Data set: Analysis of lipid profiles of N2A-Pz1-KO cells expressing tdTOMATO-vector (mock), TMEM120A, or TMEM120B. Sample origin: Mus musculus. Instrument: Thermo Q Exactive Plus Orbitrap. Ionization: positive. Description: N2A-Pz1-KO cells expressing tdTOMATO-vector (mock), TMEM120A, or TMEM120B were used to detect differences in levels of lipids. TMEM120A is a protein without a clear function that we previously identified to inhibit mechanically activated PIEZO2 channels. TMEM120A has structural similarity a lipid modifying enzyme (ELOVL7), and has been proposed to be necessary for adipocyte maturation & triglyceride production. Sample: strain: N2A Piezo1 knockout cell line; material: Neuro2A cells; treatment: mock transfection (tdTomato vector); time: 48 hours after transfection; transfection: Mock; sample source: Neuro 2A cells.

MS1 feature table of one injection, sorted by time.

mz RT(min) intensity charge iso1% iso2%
668.618 14.30 7.5e4 - - -
773.949 14.30 7.5e4 - - -
572.524 14.31 6.6e5 1 39 9
842.652 14.31 6.0e5 - - -
758.595 14.31 2.6e5 - - -
311.257 14.31 2.4e5 - - -
904.831 14.31 2.1e5 1 64 -
972.733 14.31 1.5e5 - - -
605.534 14.31 1.2e5 - - -
825.683 14.31 1.1e5 - - -
616.498 14.31 1.1e5 - - -
576.506 14.31 1.1e5 - - -
509.343 14.31 9.3e4 - - -
565.566 14.32 7.0e5 1 50 -
778.648 14.32 4.5e5 - - -
699.255 14.32 1.7e5 - - -
861.740 14.32 1.6e5 1 59 -
495.524 14.32 1.5e5 - - -
714.587 14.32 1.3e5 - - -
849.739 14.32 1.1e5 - - -
638.571 14.32 1.0e5 - - -
522.597 14.32 9.4e4 - - -
690.647 14.32 8.0e4 - - -
537.487 14.33 1.5e5 - - -
685.558 14.33 1.4e5 - - -
876.760 14.33 1.3e5 - - -
666.686 14.33 1.1e5 - - -
409.236 14.33 1.0e5 - - -
806.673 14.33 8.7e4 - - -
615.495 14.34 2.6e5 - - -
589.919 14.34 1.3e5 - - -
539.503 14.34 8.9e4 - - -
838.558 14.34 8.9e4 - - -
851.691 14.34 5.5e5 - - -
612.564 14.34 3.9e5 - - -
809.649 14.34 3.9e5 1 52 -
698.254 14.34 3.0e5 - - -
688.571 14.34 2.3e5 - - -
931.850 14.34 2.1e5 - - -
793.639 14.34 2.1e5 - - -
694.597 14.34 2.0e5 1 56 -
849.654 14.34 1.8e5 - - -
646.560 14.34 1.6e5 - - -
537.535 14.34 7.7e4 - - -
613.549 14.34 7.1e4 - - -
346.332 14.35 1.3e5 - - -
564.988 14.35 1.0e5 - - -
316.320 14.35 9.7e4 - - -
744.611 14.35 9.5e4 - - -
906.355 14.35 8.5e4 - - -
646.010 14.35 7.2e4 - - -
844.643 14.36 3.8e5 - - -
832.689 14.36 1.5e5 - - -
930.847 14.37 2.1e5 - - -
833.709 14.37 1.2e5 - - -
662.561 14.37 1.2e5 - - -
728.603 14.37 1.1e5 - - -
766.653 14.37 1.1e5 - - -
480.513 14.37 1.0e5 - - -
740.521 14.37 9.9e4 - - -
613.567 14.37 9.2e4 - - -
825.683 14.37 7.3e4 - - -
632.581 14.38 1.4e5 - - -
633.615 14.38 1.2e5 - - -
820.677 14.39 1.5e5 - - -
700.251 14.39 9.4e4 - - -
799.603 14.40 5.9e5 - - -
825.654 14.40 3.9e5 - - -
604.577 14.40 2.9e5 - - -
852.694 14.40 1.9e5 - - -
588.556 14.40 1.5e5 - - -
808.640 14.40 1.4e5 - - -
720.613 14.40 1.2e5 - - -
652.670 14.40 1.1e5 - - -
792.667 14.40 1.0e5 - - -
664.623 14.40 9.3e4 - - -
876.703 14.40 6.3e5 1 61 23
735.597 14.40 2.4e5 - - -
684.555 14.40 2.0e5 - - -
845.646 14.40 1.6e5 - - -
682.576 14.40 1.5e5 - - -
670.597 14.40 1.2e5 - - -
840.572 14.40 9.6e4 - - -
872.671 14.40 8.8e4 - - -
918.846 14.40 8.0e4 - - -
661.558 14.41 6.4e5 - - -
783.608 14.41 4.2e5 1 32 -
607.590 14.41 3.5e5 - - -
834.657 14.41 2.2e5 - - -
900.667 14.41 1.7e5 - - -
574.540 14.41 1.3e5 - - -
764.642 14.41 1.2e5 - - -
917.766 14.41 1.1e5 - - -
506.324 14.41 1.0e5 - - -
486.355 14.41 9.0e4 - - -
848.651 14.42 2.8e5 - - -
669.565 14.42 1.1e5 - - -
563.502 14.42 1.0e5 - - -
807.134 14.42 9.9e4 - - -
326.253 14.42 8.8e4 - - -
301.140 14.42 7.6e4 - - -
589.418 14.42 7.2e4 - - -
599.543 14.43 3.3e5 - - -
509.540 14.44 2.0e5 - - -
906.846 14.44 1.9e5 - - -
1071.582 14.44 1.1e5 - - -
597.936 14.44 9.8e4 - - -
836.235 14.44 9.6e4 - - -
637.623 14.44 7.5e4 - - -
811.684 14.45 4.0e5 - - -
851.670 14.45 2.5e5 - - -
839.698 14.45 1.6e5 - - -
854.661 14.45 1.3e5 1 66 -
516.498 14.45 1.2e5 - - -
553.566 14.45 9.9e4 - - -
903.751 14.45 9.2e4 - - -
956.863 14.45 8.6e4 - - -
901.670 14.45 8.0e4 - - -
974.749 14.46 3.0e5 1 63 -
776.605 14.46 2.9e5 - - -
553.509 14.46 1.7e5 - - -
332.148 14.46 1.3e5 - - -
716.675 14.46 1.2e5 - - -
819.592 14.46 1.1e5 - - -
762.589 14.47 3.6e5 - - -
790.657 14.47 2.2e5 - - -
577.574 14.47 1.5e5 - - -
730.691 14.47 1.3e5 - - -
832.239 14.47 6.2e5 1 72 53
836.667 14.47 3.2e5 - - -
757.637 14.47 8.9e4 - - -
614.571 14.48 5.9e5 - - -
652.556 14.48 3.0e5 - - -
890.661 14.48 1.4e5 1 74 -
840.701 14.48 1.2e5 - - -
808.620 14.48 1.1e5 - - -
690.623 14.48 7.3e4 - - -
595.584 14.49 7.1e5 1 24 -
624.555 14.49 4.7e5 1 43 -
850.666 14.49 4.2e5 - - -
656.618 14.49 3.4e5 - - -
600.519 14.49 1.8e5 - - -
466.425 14.49 1.7e5 - - -
907.850 14.49 1.4e5 - - -
862.687 14.49 1.2e5 - - -
696.613 14.49 9.6e4 - - -
847.696 14.49 7.9e4 - - -
864.644 14.50 6.0e5 - - -
845.671 14.50 3.8e5 - - -
932.863 14.50 3.3e5 1 84 -
687.595 14.50 1.9e5 - - -
742.571 14.50 9.3e4 - - -
316.320 14.51 9.9e4 - - -
673.616 14.52 4.8e5 - - -
576.570 14.52 2.7e5 - - -
608.560 14.52 2.5e5 - - -
572.561 14.52 2.3e5 - - -
760.612 14.52 2.3e5 - - -
629.570 14.52 2.0e5 - - -
820.658 14.52 1.7e5 - - -
642.579 14.52 1.6e5 - - -
593.501 14.52 1.2e5 - - -
799.684 14.52 9.2e4 - - -
653.559 14.52 7.5e4 - - -
538.555 14.52 7.2e4 - - -
677.568 14.53 3.7e5 1 48 -
669.565 14.53 1.4e5 - - -
794.642 14.53 1.3e5 - - -
916.677 14.53 1.1e5 - - -
681.686 14.53 8.1e4 - - -
824.615 14.53 5.1e5 1 61 -
615.575 14.53 2.7e5 - - -
637.575 14.53 1.8e5 - - -
756.633 14.53 1.7e5 - - -
902.719 14.53 1.3e5 - - -
727.691 14.53 9.1e4 - - -
686.592 14.54 3.7e5 - - -
340.292 14.54 3.4e5 - - -
958.878 14.54 2.1e5 1 62 -
622.602 14.54 1.9e5 - - -
805.650 14.54 1.6e5 - - -
536.511 14.54 1.6e5 - - -
790.686 14.54 1.3e5 - - -
848.614 14.54 1.3e5 - - -
846.693 14.54 1.2e5 - - -
658.597 14.54 1.2e5 - - -
716.602 14.54 1.1e5 - - -
774.271 14.54 1.0e5 - - -
669.597 14.54 7.2e4 - - -
826.667 14.55 6.6e5 1 54 -
803.689 14.55 2.8e5 - - -
602.586 14.55 2.4e5 1 54 -
406.279 14.55 2.2e5 - - -
798.680 14.55 2.1e5 - - -
670.633 14.55 1.9e5 1 57 -
888.703 14.55 1.2e5 - - -
641.511 14.55 1.1e5 - - -
609.564 14.55 9.9e4 - - -
795.606 14.55 8.3e4 - - -
558.487 14.56 4.7e5 1 40 -
831.665 14.56 4.3e5 - - -
683.636 14.56 2.0e5 - - -
902.683 14.56 1.6e5 1 49 -
657.621 14.56 1.6e5 - - -
444.274 14.56 1.0e5 - - -
656.562 14.56 9.5e4 - - -
686.571 14.57 5.3e5 1 52 -
784.621 14.57 4.9e5 1 49 -
628.601 14.57 2.4e5 1 55 -
598.576 14.57 1.6e5 1 48 -
1186.016 14.57 1.1e5 - - -
572.551 14.58 1.6e5 - - -
697.652 14.58 1.5e5 - - -
707.701 14.58 9.8e4 - - -
682.633 14.59 4.8e5 - - -
535.508 14.59 4.7e5 - - -
908.256 14.59 3.6e5 - - -
920.693 14.59 3.5e5 1 57 -
827.698 14.59 2.9e5 1 52 -
608.597 14.59 2.5e5 1 47 -
668.618 14.59 1.2e5 - - -
434.311 14.59 1.1e5 - - -
733.717 14.59 9.4e4 - - -
588.555 14.59 8.2e4 - - -
850.631 14.59 5.8e5 - - -
907.258 14.59 3.6e5 - - -
779.661 14.59 2.8e5 - - -
667.606 14.59 2.8e5 - - -
772.273 14.59 1.7e5 - - -
742.618 14.59 1.3e5 - - -
696.649 14.60 2.5e5 - - -
722.664 14.60 1.2e5 - - -
825.652 14.61 4.3e5 - - -
735.609 14.61 3.3e5 1 29 -
746.627 14.61 3.1e5 1 58 -
622.548 14.61 1.3e5 - - -
668.594 14.61 1.2e5 - - -
372.318 14.61 9.2e4 - - -
790.630 14.62 6.6e5 - - -
664.576 14.62 5.8e5 1 14 -
667.526 14.62 5.0e5 - - -
644.560 14.62 4.7e5 1 47 -
805.676 14.62 4.5e5 - - -
906.258 14.62 4.2e5 - - -
565.518 14.62 1.4e5 - - -
773.273 14.62 1.2e5 - - -
751.583 14.62 1.2e5 - - -
536.957 14.62 9.0e4 - - -
858.684 14.62 8.8e4 - - -
571.548 14.63 5.7e5 - - -
856.677 14.63 4.9e5 - - -
851.634 14.63 3.6e5 - - -
601.559 14.63 3.2e5 1 32 -
722.628 14.63 2.0e5 - - -
595.649 14.63 2.0e5 1 46 -
909.256 14.63 1.9e5 1 50 -
621.563 14.63 1.5e5 - - -
810.634 14.63 1.1e5 - - -
653.654 14.63 1.0e5 - - -
472.435 14.63 9.7e4 - - -
708.649 14.64 1.9e5 1 63 -
670.576 14.64 1.6e5 - - -
550.628 14.64 1.1e5 - - -
834.677 14.65 2.5e5 1 44 -
698.628 14.65 2.5e5 1 55 -
668.529 14.65 2.2e5 - - -
692.654 14.65 1.7e5 - - -
660.613 14.65 1.5e5 - - -
795.689 14.65 9.5e4 - - -
837.680 14.66 6.7e5 1 44 20
666.602 14.66 5.4e5 - - -
593.597 14.66 3.3e5 1 49 -
878.719 14.66 3.2e5 - - -
857.680 14.66 3.1e5 - - -
530.514 14.66 1.6e5 - - -
681.590 14.66 1.0e5 - - -
808.618 14.66 9.6e4 - - -
486.355 14.66 8.5e4 - - -
603.533 14.66 6.8e5 - - -
596.560 14.66 6.6e5 1 47 -
734.606 14.66 6.1e5 - - -
634.612 14.66 4.2e5 1 48 -
969.593 14.66 3.8e5 - - -
506.529 14.66 3.4e5 - - -
621.544 14.66 2.7e5 - - -
650.571 14.66 2.0e5 1 49 -
627.534 14.66 1.4e5 - - -
985.588 14.66 1.3e5 - - -
732.648 14.66 1.0e5 - - -
576.504 14.66 9.9e4 - - -
581.597 14.66 7.6e4 - - -
620.560 14.67 3.8e5 - - -
852.681 14.67 3.4e5 1 74 -
826.631 14.67 2.2e5 - - -
934.877 14.67 1.6e5 - - -
541.518 14.67 1.6e5 - - -
674.592 14.67 1.3e5 - - -
461.366 14.67 1.3e5 - - -
821.672 14.67 1.3e5 - - -
723.631 14.67 1.2e5 - - -
676.586 14.67 9.4e4 - - -
591.534 14.68 9.0e4 - - -
688.586 14.69 6.7e5 - - -
609.665 14.69 2.0e5 - - -
507.532 14.69 1.5e5 - - -
567.534 14.69 1.4e5 - - -
464.373 14.69 8.4e4 - - -
624.675 14.70 6.2e5 1 54 15
646.576 14.70 4.6e5 - - -
552.514 14.70 4.2e5 - - -
879.722 14.70 2.1e5 - - -
787.640 14.71 5.1e5 - - -
842.717 14.71 2.3e5 - - -
970.596 14.71 2.2e5 - - -
982.275 14.71 2.2e5 - - -
960.894 14.71 1.7e5 - - -
434.311 14.71 8.3e4 - - -
820.669 14.72 5.3e5 - - -
689.590 14.72 3.5e5 - - -
582.629 14.72 1.2e5 - - -
731.559 14.72 1.0e5 - - -
353.174 14.72 9.7e4 - - -
935.881 14.72 9.7e4 - - -
710.720 14.72 8.0e4 - - -
866.660 14.72 6.6e5 1 54 -
822.672 14.72 6.3e5 - - -
892.677 14.72 4.5e5 - - -
553.458 14.72 4.4e5 1 43 -
790.667 14.72 3.6e5 - - -
618.581 14.72 2.2e5 1 49 -
419.351 14.72 2.2e5 - - -
827.635 14.72 1.4e5 - - -
602.571 14.72 1.4e5 - - -
594.508 14.72 1.3e5 - - -
604.602 14.73 5.3e5 1 48 -
841.714 14.73 4.4e5 - - -
639.695 14.73 3.1e5 - - -
531.477 14.73 2.6e5 1 53 -
476.417 14.73 2.6e5 - - -
604.566 14.73 1.2e5 - - -
772.657 14.73 7.6e4 - - -
980.276 14.74 2.7e5 1 87 -
647.579 14.74 2.1e5 - - -
657.602 14.74 1.9e5 - - -
644.594 14.74 1.6e5 1 59 -
532.545 14.74 1.4e5 - - -
731.577 14.74 9.1e4 - - -
707.540 14.74 8.9e4 - - -
843.721 14.74 8.4e4 - - -
818.589 14.74 8.0e4 - - -
823.676 14.75 3.3e5 - - -
791.671 14.75 2.1e5 - - -
709.717 14.75 1.8e5 - - -
794.685 14.75 1.7e5 - - -
430.888 14.75 8.5e4 - - -
688.644 14.75 8.1e4 - - -
893.680 14.76 2.8e5 - - -
685.652 14.76 1.7e5 - - -
855.702 14.76 1.5e5 - - -
562.518 14.76 1.2e5 - - -
983.275 14.76 1.2e5 - - -
315.122 14.76 1.1e5 - - -
745.710 14.76 7.9e4 - - -
904.735 14.77 2.6e5 1 73 -
714.623 14.77 2.2e5 1 50 -
723.733 14.77 1.5e5 - - -
637.595 14.77 1.4e5 - - -
919.696 14.77 1.2e5 - - -
769.738 14.77 1.1e5 - - -
676.635 14.78 3.2e5 - - -
768.628 14.78 2.0e5 - - -
848.689 14.78 1.9e5 - - -
824.678 14.78 1.4e5 - - -
536.957 14.78 1.2e5 - - -
434.311 14.78 9.6e4 - - -
525.535 14.78 9.4e4 - - -
631.621 14.79 5.1e5 1 27 -
642.603 14.79 4.7e5 1 55 -
670.610 14.79 3.4e5 1 62 -
669.542 14.79 3.1e5 - - -
684.649 14.79 3.1e5 - - -
817.686 14.79 2.4e5 - - -
629.550 14.79 1.7e5 - - -
494.456 14.79 1.5e5 - - -
912.706 14.79 1.1e5 - - -
531.467 14.79 1.1e5 - - -
876.645 14.79 1.1e5 - - -
647.560 14.79 1.1e5 - - -
1040.775 14.79 1.0e5 - - -
755.722 14.79 9.3e4 - - -
918.693 14.79 2.1e5 - - -
744.707 14.79 1.5e5 - - -
758.649 14.79 1.4e5 - - -
721.717 14.79 8.6e4 - - -
486.355 14.79 8.5e4 - - -
745.593 14.79 7.8e4 - - -
828.647 14.80 6.0e5 - - -
584.560 14.80 2.1e5 - - -
705.599 14.80 2.0e5 - - -
744.634 14.80 1.3e5 - - -
